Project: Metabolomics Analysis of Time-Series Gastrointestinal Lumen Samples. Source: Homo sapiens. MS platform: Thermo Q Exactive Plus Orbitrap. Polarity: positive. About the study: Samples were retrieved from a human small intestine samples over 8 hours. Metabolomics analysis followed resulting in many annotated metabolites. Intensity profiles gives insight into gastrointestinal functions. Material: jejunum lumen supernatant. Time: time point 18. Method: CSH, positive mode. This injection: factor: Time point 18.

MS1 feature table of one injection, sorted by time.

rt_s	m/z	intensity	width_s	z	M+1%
182	1027.153	1.2e5	2	2	86
182	534.874	1.0e5	6	-	-
182	472.904	9.5e4	6	-	-
182	430.366	5.5e5	2	1	43
182	158.965	1.6e5	27	-	-
183	459.418	4.3e5	2	-	-
183	208.171	2.7e5	2	-	-
183	209.155	2.6e5	2	-	-
183	266.174	2.4e5	2	-	-
183	388.395	2.3e5	2	1	39
183	417.370	2.2e5	2	-	-
183	175.149	2.0e5	2	-	-
183	221.176	1.8e5	2	-	-
183	163.149	1.6e5	2	-	-
183	191.144	1.4e5	2	-	-
183	214.030	3.7e5	3	1	21
183	193.160	3.0e5	2	-	-
183	211.171	2.9e5	2	-	-
183	198.177	2.7e5	7	-	-
183	227.213	1.4e5	2	-	-
183	181.159	1.4e5	2	-	-
183	173.133	1.1e5	2	-	-
183	220.168	9.6e4	2	-	-
183	198.237	9.4e4	10	-	-
184	497.242	4.3e5	4	-	-
184	565.229	3.0e5	4	-	-
184	507.334	1.5e5	2	-	-
184	496.342	1.5e5	6	-	-
184	798.703	1.4e5	3	-	-
184	297.263	1.2e5	4	-	-
184	294.244	1.2e5	4	-	-
184	415.213	9.2e4	5	-	-
184	236.169	5.9e5	3	-	-
184	718.567	5.5e5	2	-	-
184	429.254	4.2e5	4	-	-
184	140.069	4.2e5	3	-	-
184	773.548	3.4e5	3	1	48
184	214.068	1.9e5	9	-	-
184	196.180	1.5e5	8	-	-
184	524.373	1.4e5	4	-	-
184	415.262	1.2e5	2	-	-
184	281.268	1.1e5	3	-	-
184	237.077	1.1e5	2	-	-
185	253.254	5.6e5	2	-	-
185	383.257	4.7e5	5	1	22
185	214.145	4.5e5	2	-	-
185	741.644	4.1e5	3	-	-
185	552.405	2.8e5	2	1	33
185	1085.842	1.9e5	2	1	72
185	390.360	1.8e5	3	-	-
185	271.264	1.7e5	2	-	-
185	298.275	1.6e5	6	-	-
185	735.536	1.4e5	2	-	-
185	279.160	1.4e5	4	-	-
185	425.242	1.3e5	2	-	-
185	315.211	1.2e5	4	-	-
185	260.152	1.1e5	2	-	-
185	159.027	1.1e5	8	-	-
185	784.687	3.1e5	3	-	-
185	503.259	2.0e5	3	1	45
185	196.160	1.6e5	56	-	-
185	498.245	1.4e5	3	-	-
185	783.690	1.1e5	1	-	-
186	341.318	2.1e5	8	-	-
186	332.296	1.7e5	2	-	-
186	493.230	1.6e5	4	-	-
186	336.252	1.6e5	4	-	-
186	359.328	1.4e5	3	-	-
186	302.307	1.1e5	6	-	-
187	343.333	2.5e5	17	-	-
187	172.207	9.9e4	8	-	-
187	188.055	2.3e5	102	-	-
187	424.898	1.4e5	4	-	-
187	198.197	1.3e5	5	-	-
187	220.052	1.1e5	7	-	-
187	534.874	9.8e4	4	-	-
187	209.202	9.6e4	3	-	-
187	215.106	9.5e4	4	-	-
187	510.438	9.4e4	2	-	-
188	1133.192	3.4e5	2	2	158
188	446.349	2.9e5	4	-	-
188	474.381	1.8e5	4	-	-
188	1141.707	1.4e5	2	2	148
188	414.870	1.0e5	5	-	-
188	509.385	9.5e4	1	-	-
188	216.924	3.7e5	5	-	-
188	451.305	3.3e5	4	-	-
188	352.899	1.6e5	5	-	-
188	395.278	3.1e5	2	-	-
188	220.935	2.6e5	5	-	-
188	278.894	1.9e5	5	-	-
188	346.882	1.3e5	5	-	-
188	218.921	1.2e5	6	-	-
188	142.160	1.0e5	10	-	-
189	214.149	6.1e5	7	1	11
189	362.928	2.9e5	6	-	-
189	430.915	3.0e5	5	-	-
189	356.911	2.5e5	5	-	-
189	420.886	1.8e5	5	-	-
189	472.904	1.7e5	5	-	-
189	214.060	1.0e5	2	-	-
190	214.030	4.1e5	5	-	-
190	429.242	2.0e5	5	-	-
190	405.227	1.8e5	2	-	-
190	214.958	1.7e5	6	-	-
190	225.210	1.7e5	4	-	-
190	294.940	1.6e5	5	-	-
190	466.887	1.4e5	5	-	-
190	252.047	1.2e5	3	-	-
190	398.899	1.1e5	7	-	-
190	183.195	1.0e5	6	-	-
190	186.222	9.7e4	5	-	-
190	173.079	9.5e4	3	-	-
190	385.237	9.1e4	4	-	-
191	196.181	1.6e5	7	-	-
191	135.102	5.9e5	16	-	-
191	356.281	3.2e5	2	-	-
191	249.186	3.0e5	2	-	-
192	557.269	6.2e5	4	1	29
192	519.373	5.1e5	2	-	-
192	575.436	2.8e5	2	-	-
192	158.191	9.5e4	5	-	-
192	561.420	4.8e5	2	-	-
192	214.106	4.3e5	8	-	-
192	350.255	3.1e5	8	-	-
192	318.242	1.7e5	10	-	-
192	625.257	1.5e5	2	-	-
192	443.276	1.2e5	3	-	-
193	340.395	2.8e5	3	-	-
193	443.349	2.7e5	2	-	-
193	214.071	2.7e5	2	-	-
193	506.272	2.2e5	4	-	-
193	236.168	6.1e5	4	-	-
193	460.345	5.1e5	2	-	-
193	1646.175	4.6e5	2	1	74
193	844.599	4.2e5	2	-	-
193	551.253	4.2e5	4	-	-
193	363.254	4.1e5	4	-	-
193	483.265	3.9e5	4	-	-
193	465.301	3.2e5	4	-	-
193	430.354	2.3e5	2	-	-
193	1224.891	1.7e5	2	-	-
193	472.401	4.0e5	4	1	42
193	304.181	2.0e5	5	-	-
194	458.386	2.1e5	2	-	-
194	232.115	9.9e4	18	-	-
194	619.240	2.4e5	4	-	-
194	693.244	2.0e5	5	-	-
194	683.216	1.9e5	2	-	-
195	158.191	1.4e5	2	-	-
195	196.220	1.2e5	11	-	-
195	288.923	4.2e5	3	-	-
195	811.572	3.1e5	5	1	56
196	429.242	5.8e5	2	1	22
196	415.274	4.1e5	2	-	-
196	804.550	2.9e5	1	-	-
196	362.928	2.5e5	3	-	-
196	430.915	2.3e5	2	-	-
196	220.935	2.1e5	3	-	-
196	420.887	1.9e5	2	-	-
196	356.911	1.9e5	2	-	-
196	294.940	1.5e5	3	-	-
196	122.097	1.1e5	8	-	-
196	460.271	1.1e5	6	-	-
196	310.311	1.7e5	3	-	-
196	278.894	1.5e5	2	-	-
196	336.291	1.2e5	2	-	-
196	315.211	1.1e5	4	-	-
197	198.197	1.4e5	2	-	-
197	359.328	1.4e5	5	-	-
197	214.075	5.3e5	38	-	-
197	343.333	2.7e5	9	1	15
197	391.316	1.4e5	6	-	-
197	260.152	1.2e5	2	-	-
197	214.116	1.1e5	3	-	-
197	275.279	9.2e4	5	-	-
198	282.280	3.2e5	17	-	-
198	210.111	2.7e5	2	-	-
198	294.244	1.5e5	3	-	-
198	531.192	1.5e5	2	-	-
198	281.268	1.3e5	3	-	-
198	496.341	1.3e5	3	-	-
198	481.255	1.2e5	3	-	-
198	297.263	1.2e5	3	-	-
198	237.078	1.1e5	2	-	-
198	292.227	9.4e4	3	-	-
198	278.249	9.1e4	5	-	-
198	140.069	6.1e5	2	-	-
198	320.257	4.0e5	3	-	-
198	457.187	2.8e5	3	-	-
198	389.199	2.5e5	3	-	-
198	304.262	2.0e5	2	-	-
198	395.216	1.9e5	2	-	-
198	196.160	1.8e5	16	-	-
198	525.174	1.8e5	3	-	-
198	298.275	1.5e5	3	-	-
198	362.238	1.4e5	2	-	-
198	390.281	1.2e5	2	-	-
198	693.438	1.2e5	2	-	-
198	394.295	1.1e5	2	-	-
198	599.179	1.0e5	2	-	-
198	334.236	9.0e4	4	-	-
198	131.163	4.9e5	12	-	-
198	357.338	3.4e5	2	-	-
198	449.287	2.3e5	3	-	-
198	336.252	2.2e5	3	-	-
198	241.174	1.9e5	9	-	-
198	341.318	1.7e5	16	-	-
198	164.931	1.6e5	4	-	-
198	401.375	1.4e5	2	-	-
198	593.162	1.2e5	3	-	-
198	121.029	1.2e5	3	-	-
198	196.120	1.1e5	17	-	-
198	218.152	9.1e4	7	-	-
199	534.373	4.7e5	2	1	30
199	198.177	2.8e5	7	-	-
199	489.314	2.0e5	2	-	-
199	400.380	1.2e5	1	-	-
199	159.027	1.1e5	7	-	-
199	436.309	9.7e4	4	-	-
199	142.004	4.3e5	61	-	-
199	301.196	1.9e5	8	-	-
199	220.052	1.3e5	8	-	-
199	439.353	1.1e5	3	-	-
199	472.438	1.0e5	6	-	-
199	466.381	9.2e4	3	-	-
200	195.124	3.4e5	275	-	-
200	382.302	3.0e5	3	1	30
200	178.123	1.3e5	5	-	-
200	128.954	9.9e4	5	-	-
200	214.146	6.2e5	14	-	-
200	225.197	1.4e5	19	-	-
201	213.228	1.4e5	6	-	-
201	214.150	5.2e5	4	-	-
202	180.160	1.4e5	9	-	-
202	158.035	1.0e5	10	-	-
202	354.896	9.0e4	4	-	-
202	336.328	2.9e5	2	-	-
202	198.197	1.4e5	6	-	-
202	218.085	1.1e5	11	-	-
202	125.987	9.5e4	4	-	-
203	135.102	6.3e5	29	-	-
203	450.343	1.4e5	5	-	-
203	628.197	1.4e5	2	1	63
203	225.210	1.4e5	10	-	-
203	458.422	1.1e5	5	-	-
203	1006.724	1.0e5	1	-	-
204	198.135	9.2e4	5	-	-
205	142.160	9.3e4	3	-	-
205	198.196	1.2e5	3	-	-
205	608.879	1.1e5	6	-	-
205	130.162	1.0e5	8	-	-
205	302.142	9.8e4	5	-	-
206	252.047	1.2e5	5	-	-
206	258.151	9.8e4	7	-	-
206	128.954	9.6e4	3	-	-
207	456.858	9.3e4	3	-	-
207	701.622	2.3e5	2	-	-
207	159.027	1.0e5	14	-	-
207	239.226	9.7e4	10	-	-
208	214.106	4.4e5	57	-	-
208	214.071	2.3e5	14	-	-
208	659.484	1.1e5	3	-	-
208	198.197	1.4e5	3	-	-
208	409.330	5.3e5	2	-	-
208	214.036	5.1e5	3	-	-
208	637.470	9.6e4	2	-	-
209	213.229	1.6e5	4	-	-
209	214.958	1.6e5	4	-	-
209	799.607	1.4e5	2	-	-
209	217.106	1.0e5	14	-	-
209	626.351	2.1e5	5	1	20
209	352.899	2.1e5	12	-	-
210	454.294	3.0e5	3	1	22
210	615.457	1.8e5	2	-	-
210	598.850	1.1e5	1	-	-
210	125.108	3.5e5	54	-	-
210	123.099	2.3e5	2	-	-
210	471.227	2.1e5	2	-	-
210	200.883	1.9e5	2	-	-
210	543.226	1.6e5	4	-	-
210	123.102	1.6e5	3	-	-
211	449.339	5.3e5	5	1	41
211	819.521	5.0e5	2	1	62
211	261.150	4.7e5	2	-	-
211	481.256	4.4e5	3	-	-
211	209.082	3.7e5	2	-	-
211	549.243	2.7e5	2	-	-
211	191.071	2.7e5	2	-	-
211	214.109	2.9e5	24	-	-
211	196.181	1.7e5	8	-	-
211	197.168	1.2e5	20	-	-
212	138.092	1.5e5	5	-	-
212	388.344	3.6e5	3	-	-
212	783.578	2.1e5	3	1	73
212	304.179	1.3e5	5	-	-
212	394.303	2.6e5	2	-	-
212	472.438	2.2e5	3	-	-
212	214.066	1.4e5	7	-	-
213	458.422	3.1e5	3	-	-
213	688.503	1.2e5	2	-	-
213	527.405	1.0e5	2	-	-
213	608.879	1.4e5	3	-	-
214	447.433	2.7e5	2	-	-
214	405.385	2.4e5	2	-	-
214	461.448	2.0e5	2	-	-
214	658.445	2.8e5	3	1	30
214	164.137	9.4e4	8	-	-
214	198.958	9.3e4	28	-	-
215	598.850	9.8e4	4	-	-
215	395.315	3.1e5	2	-	-
215	214.117	1.5e5	8	-	-
215	214.957	1.5e5	4	-	-
215	215.106	1.0e5	7	-	-
216	196.162	1.7e5	12	-	-
216	398.899	1.4e5	13	-	-
216	124.087	9.9e4	6	-	-
216	183.195	9.2e4	4	-	-
216	144.983	9.2e4	3	-	-
216	430.915	4.3e5	26	-	-
216	214.068	2.0e5	5	-	-
216	466.887	1.5e5	14	-	-
216	239.226	9.6e4	5	-	-
216	421.294	9.2e4	3	-	-
217	198.177	3.0e5	19	-	-
217	488.874	1.9e5	13	-	-
217	178.135	9.1e4	7	-	-
218	381.299	1.3e5	3	-	-
218	217.106	1.4e5	9	-	-
218	222.114	9.0e4	2	-	-
219	214.071	3.0e5	7	-	-
219	252.047	1.4e5	11	-	-
219	214.035	6.2e5	10	-	-
219	472.904	2.4e5	12	-	-
219	258.099	2.0e5	26	-	-
219	258.151	9.8e4	5	-	-
219	449.324	2.4e5	3	-	-
219	158.035	1.0e5	12	-	-
219	434.019	9.2e4	3	-	-
220	142.004	3.5e5	17	-	-
220	214.065	1.2e5	4	-	-
220	214.031	5.9e5	4	-	-
220	130.162	9.7e4	6	-	-
221	430.427	2.8e5	2	-	-
222	407.351	3.6e5	2	1	29
222	540.891	1.8e5	12	-	-
222	225.210	1.4e5	12	-	-
222	198.197	1.3e5	6	-	-
222	524.845	1.2e5	5	-	-
222	424.898	1.7e5	13	-	-
222	173.079	1.1e5	12	-	-
222	422.884	9.3e4	5	-	-
223	534.875	1.7e5	5	-	-
223	410.858	1.0e5	7	-	-
223	530.863	1.0e5	6	-	-
223	312.327	2.9e5	3	-	-
223	356.911	2.9e5	15	-	-
223	781.579	2.4e5	2	1	39
223	220.052	1.3e5	10	-	-
223	414.870	1.2e5	5	-	-
224	213.229	1.4e5	6	-	-
224	451.363	1.5e5	4	-	-
224	167.155	1.4e5	10	-	-
224	466.382	1.2e5	2	-	-
224	391.256	1.2e5	10	-	-
224	315.211	1.2e5	2	-	-
224	130.162	1.1e5	3	-	-
224	243.943	1.0e5	5	-	-
225	393.292	6.5e5	16	1	7
225	534.373	2.5e5	2	-	-
225	576.420	2.1e5	2	-	-
225	489.314	2.0e5	2	-	-
225	590.436	1.9e5	2	-	-
225	532.394	1.9e5	2	-	-
225	459.202	1.1e5	2	-	-
225	210.059	1.1e5	3	-	-
225	196.221	1.1e5	23	-	-
225	527.190	1.0e5	2	-	-
225	460.271	9.9e4	3	-	-
225	382.380	3.8e5	2	-	-
225	697.661	3.3e5	2	-	-
225	140.069	2.6e5	3	-	-
225	481.286	1.9e5	3	-	-
225	376.299	1.7e5	3	-	-
225	298.275	1.4e5	3	-	-
225	359.328	1.4e5	3	-	-
225	294.244	1.2e5	6	-	-
225	506.341	9.4e4	1	-	-
226	216.923	5.3e5	65	-	-
226	675.679	5.2e5	2	1	44
226	236.168	4.6e5	4	-	-
226	158.965	3.0e5	61	-	-
226	439.464	1.9e5	2	-	-
226	425.448	1.7e5	3	-	-
226	396.396	1.2e5	2	-	-
226	702.216	1.5e5	2	1	58
226	122.097	1.1e5	8	-	-
227	198.196	1.5e5	4	-	-
227	246.244	9.3e4	6	-	-
227	294.940	2.1e5	46	-	-
